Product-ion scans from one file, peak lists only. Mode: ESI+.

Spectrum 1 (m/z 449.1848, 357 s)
291.0780:0.77 292.0813:0.12 449.1849:1.00

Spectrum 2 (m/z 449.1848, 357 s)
267.0544:0.10 313.0597:1.00 449.1849:0.39

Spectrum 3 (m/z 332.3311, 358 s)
330.3366:1.00 332.3311:0.36

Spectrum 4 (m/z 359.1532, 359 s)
359.1535:1.00 359.2334:0.17 359.2913:0.02

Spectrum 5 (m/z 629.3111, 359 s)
629.3110:1.00

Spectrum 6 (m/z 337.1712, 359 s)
201.0462:0.02 219.0569:0.09 337.1713:1.00

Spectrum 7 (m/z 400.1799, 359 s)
400.1799:1.00

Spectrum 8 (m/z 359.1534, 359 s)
337.1713:1.00 338.1746:0.26 339.1777:0.03
359.1534:0.61

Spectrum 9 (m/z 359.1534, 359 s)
359.1535:1.00 359.2392:0.10

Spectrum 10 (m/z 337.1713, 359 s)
201.0463:0.02 219.0570:0.09 337.1715:1.00

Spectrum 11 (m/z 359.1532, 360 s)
358.7990:0.02 359.1537:1.00 359.2398:0.27
359.2923:0.03

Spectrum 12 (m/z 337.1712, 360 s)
201.0463:0.02 219.0569:0.08 337.1713:1.00

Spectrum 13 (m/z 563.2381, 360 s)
563.2385:1.00

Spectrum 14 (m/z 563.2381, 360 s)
359.2401:1.00 360.2435:0.18 563.2382:0.73

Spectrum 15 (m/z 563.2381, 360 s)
563.2385:1.00

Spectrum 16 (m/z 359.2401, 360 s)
359.1540:1.00 359.2379:0.55

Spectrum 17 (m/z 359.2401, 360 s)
358.7998:0.01 359.1539:1.00 359.2381:0.60

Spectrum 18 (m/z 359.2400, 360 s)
359.2400:1.00

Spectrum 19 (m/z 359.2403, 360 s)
358.8007:0.01 359.1539:1.00 359.2370:0.39

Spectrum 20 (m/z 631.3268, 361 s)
248.0892:0.03 450.1439:0.24 495.2015:0.33
631.3267:1.00

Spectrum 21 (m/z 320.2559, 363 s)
320.2561:1.00

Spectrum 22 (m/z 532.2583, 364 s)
149.0210:0.02 351.0754:0.45 396.1332:0.37
532.2585:1.00

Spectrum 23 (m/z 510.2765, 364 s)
510.2766:1.00

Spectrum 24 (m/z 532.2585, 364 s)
532.2584:1.00

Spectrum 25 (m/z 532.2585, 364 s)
149.0210:0.02 351.0756:0.50 396.1335:0.42
532.2588:1.00

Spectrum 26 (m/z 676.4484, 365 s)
119.0855:0.03 147.0804:1.00 328.3206:0.02
349.1347:0.22

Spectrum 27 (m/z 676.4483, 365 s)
119.0855:0.02 147.0804:1.00 328.3206:0.02
349.1346:0.24

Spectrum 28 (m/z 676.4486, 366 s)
119.0855:0.03 147.0805:1.00 328.3206:0.02
349.1347:0.23

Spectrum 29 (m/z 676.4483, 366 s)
119.0856:0.02 147.0805:1.00 328.3208:0.02
349.1350:0.26

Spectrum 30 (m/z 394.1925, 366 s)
147.0805:1.00
